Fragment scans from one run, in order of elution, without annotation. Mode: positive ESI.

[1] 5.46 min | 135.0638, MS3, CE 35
mz:135.0634 | i:100
mz:117.0530 | i:7
mz:107.0687 | i:58
mz:106.0379 | i:18
mz:80.0585 | i:12
mz:79.0547 | i:14
mz:74.2915 | i:6

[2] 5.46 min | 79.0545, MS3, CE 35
mz:79.0544 | i:30
mz:77.0388 | i:100
mz:53.0388 | i:5
mz:52.0264 | i:17
mz:51.0232 | i:34

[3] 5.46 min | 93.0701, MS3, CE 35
mz:93.0701 | i:11
mz:91.0545 | i:44
mz:77.0388 | i:100
mz:65.0393 | i:8
mz:51.0233 | i:14

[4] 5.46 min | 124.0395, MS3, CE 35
mz:124.0392 | i:100
mz:116.2059 | i:4
mz:96.0449 | i:11
mz:92.1289 | i:5
mz:80.0498 | i:48
mz:78.0344 | i:27
mz:53.0392 | i:6
mz:50.9672 | i:5

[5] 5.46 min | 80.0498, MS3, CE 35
mz:80.0497 | i:100
mz:53.0389 | i:17

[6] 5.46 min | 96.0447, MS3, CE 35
mz:96.0446 | i:100
mz:78.0339 | i:19
mz:68.0500 | i:12

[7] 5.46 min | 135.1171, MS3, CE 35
mz:135.1177 | i:36
mz:107.0860 | i:41
mz:93.0699 | i:100
mz:91.0545 | i:21
mz:81.0702 | i:44
mz:79.0544 | i:85
mz:67.0546 | i:33
mz:55.0548 | i:32

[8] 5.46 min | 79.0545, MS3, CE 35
mz:79.0545 | i:34
mz:77.0387 | i:100
mz:65.0391 | i:16
mz:51.0234 | i:37

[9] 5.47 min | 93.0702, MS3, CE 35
mz:93.0701 | i:24
mz:91.0541 | i:65
mz:77.0388 | i:100
mz:52.8644 | i:12
mz:51.0232 | i:22

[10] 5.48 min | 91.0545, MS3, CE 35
mz:91.0544 | i:100
mz:65.0387 | i:52

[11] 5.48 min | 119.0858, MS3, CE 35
mz:119.0855 | i:14
mz:117.0714 | i:6
mz:91.0544 | i:100
mz:65.0996 | i:5

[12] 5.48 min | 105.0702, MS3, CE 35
mz:105.0703 | i:100
mz:103.0550 | i:42
mz:79.0544 | i:75
mz:77.0389 | i:65
mz:59.7059 | i:28

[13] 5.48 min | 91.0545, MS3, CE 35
mz:91.0544 | i:100
mz:84.5923 | i:4
mz:80.2695 | i:3
mz:78.9011 | i:4
mz:65.0388 | i:56

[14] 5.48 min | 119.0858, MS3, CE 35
mz:107.3951 | i:87
mz:106.6560 | i:100
mz:99.2024 | i:95
mz:98.8116 | i:78
mz:91.2473 | i:83
mz:90.8398 | i:75
mz:84.4425 | i:79
mz:82.9901 | i:90
mz:82.1986 | i:83
mz:82.0496 | i:91
mz:81.0821 | i:80
mz:78.5022 | i:88
mz:72.4691 | i:82
mz:71.4333 | i:91
mz:71.3573 | i:75
mz:71.0481 | i:65
mz:70.0327 | i:69
mz:69.7767 | i:72
mz:67.5896 | i:87
mz:66.8830 | i:78
mz:59.9691 | i:79
mz:55.5760 | i:82
mz:52.8986 | i:86
mz:51.6870 | i:93

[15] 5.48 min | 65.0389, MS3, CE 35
mz:65.0394 | i:100

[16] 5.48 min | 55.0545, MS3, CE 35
mz:52.5440 | i:75
mz:51.9631 | i:100

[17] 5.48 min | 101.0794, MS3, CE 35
mz:91.0614 | i:100
mz:70.7970 | i:88
mz:61.5680 | i:79

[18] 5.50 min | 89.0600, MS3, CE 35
mz:84.9524 | i:80
mz:80.2623 | i:79
mz:72.9642 | i:81
mz:67.9523 | i:72
mz:67.4611 | i:89
mz:63.7671 | i:96
mz:61.6489 | i:100

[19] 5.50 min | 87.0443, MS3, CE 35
mz:87.0438 | i:100
mz:85.0647 | i:70
mz:83.9132 | i:87
mz:80.0463 | i:76
mz:71.4532 | i:84
mz:71.0428 | i:81
mz:68.4292 | i:78
mz:65.6718 | i:89
mz:63.4053 | i:87
mz:61.6931 | i:85
mz:60.9535 | i:67
mz:60.6657 | i:85
mz:58.2897 | i:92
mz:58.2675 | i:89
mz:58.0146 | i:85
mz:56.8510 | i:94
mz:53.5862 | i:74
mz:52.7897 | i:80
mz:52.4603 | i:91
mz:50.6869 | i:84
mz:50.5516 | i:93
mz:50.2586 | i:75

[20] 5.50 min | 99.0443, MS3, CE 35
mz:78.1208 | i:82
mz:69.5177 | i:87
mz:60.6861 | i:100

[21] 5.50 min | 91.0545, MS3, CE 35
mz:91.0546 | i:100
mz:78.1169 | i:66
mz:65.0390 | i:82
mz:56.7788 | i:57

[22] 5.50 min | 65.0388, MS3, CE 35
mz:62.5846 | i:75
mz:60.9766 | i:100
mz:60.1189 | i:77
mz:59.6516 | i:70
mz:59.3046 | i:76
mz:57.4512 | i:84
mz:57.3222 | i:72
mz:55.5577 | i:90
mz:55.3602 | i:76
mz:54.5472 | i:89
mz:54.5101 | i:91
mz:53.8970 | i:72
mz:50.9194 | i:90
mz:50.4024 | i:72
mz:50.0649 | i:71

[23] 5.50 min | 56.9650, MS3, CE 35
mz:56.9650 | i:79
mz:55.0086 | i:77
mz:52.9177 | i:100
mz:52.7016 | i:85
mz:52.6151 | i:75
mz:51.6692 | i:85
mz:51.2485 | i:76
mz:50.8156 | i:89

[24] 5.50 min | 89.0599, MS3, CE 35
mz:85.9458 | i:98
mz:85.6236 | i:83
mz:85.2592 | i:90
mz:79.0692 | i:82
mz:78.2024 | i:88
mz:77.9760 | i:85
mz:77.5251 | i:91
mz:77.1134 | i:100
mz:72.0392 | i:96
mz:68.1906 | i:97
mz:66.6567 | i:79
mz:65.4711 | i:95

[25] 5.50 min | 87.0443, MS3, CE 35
mz:82.1412 | i:79
mz:81.6244 | i:94
mz:76.5012 | i:82
mz:75.7967 | i:81
mz:73.9133 | i:82
mz:73.8259 | i:78
mz:68.9981 | i:91
mz:64.5526 | i:100
mz:63.1302 | i:91
mz:57.9818 | i:84
mz:54.7976 | i:78
mz:52.7343 | i:90
mz:52.4117 | i:82
mz:51.5305 | i:68

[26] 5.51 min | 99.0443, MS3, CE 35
mz:86.4221 | i:100
mz:66.7997 | i:90

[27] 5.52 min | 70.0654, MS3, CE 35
mz:70.0653 | i:100
mz:65.5356 | i:7
mz:62.0994 | i:6
mz:58.3520 | i:6
mz:55.6987 | i:5
mz:55.2578 | i:5
mz:54.4221 | i:6
mz:53.5116 | i:6
mz:51.1895 | i:6

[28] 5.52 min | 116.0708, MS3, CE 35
mz:102.5490 | i:80
mz:92.0513 | i:89
mz:88.6072 | i:78
mz:86.7060 | i:86
mz:82.9343 | i:80
mz:80.0490 | i:91
mz:74.8554 | i:86
mz:74.2308 | i:81
mz:73.8997 | i:69
mz:68.9375 | i:78
mz:66.4943 | i:72
mz:64.1156 | i:100
mz:64.0304 | i:80
mz:63.9710 | i:74
mz:63.2159 | i:78
mz:61.6332 | i:84
mz:60.4217 | i:72
mz:58.6072 | i:93
mz:56.9424 | i:80
mz:54.5493 | i:77
mz:54.0537 | i:76
mz:52.9992 | i:74
mz:50.8555 | i:81

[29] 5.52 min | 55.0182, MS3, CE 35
mz:51.9301 | i:100

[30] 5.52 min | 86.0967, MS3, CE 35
mz:76.9814 | i:63
mz:76.3490 | i:63
mz:76.0673 | i:56
mz:75.4894 | i:75
mz:74.0023 | i:63
mz:71.0645 | i:64
mz:70.4157 | i:52
mz:67.5251 | i:51
mz:65.9462 | i:62
mz:64.0110 | i:61
mz:62.8909 | i:59
mz:60.5359 | i:73
mz:55.8702 | i:70
mz:55.6852 | i:71
mz:54.5485 | i:56
mz:54.1455 | i:63
mz:53.9422 | i:77
mz:51.8724 | i:55
mz:50.4812 | i:100

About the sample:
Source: Homo sapiens
Mass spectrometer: Thermo Fusion Tribrid Orbitrap
This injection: material: feces; extract: 80% methanol with 0.1% formic acid; chromatography: Reversed phase; BEH C18 column (2.1 × 100 mm, 1.7 µm particle size; ); treatment: defined diet
Dataset: Global profiling for human feces
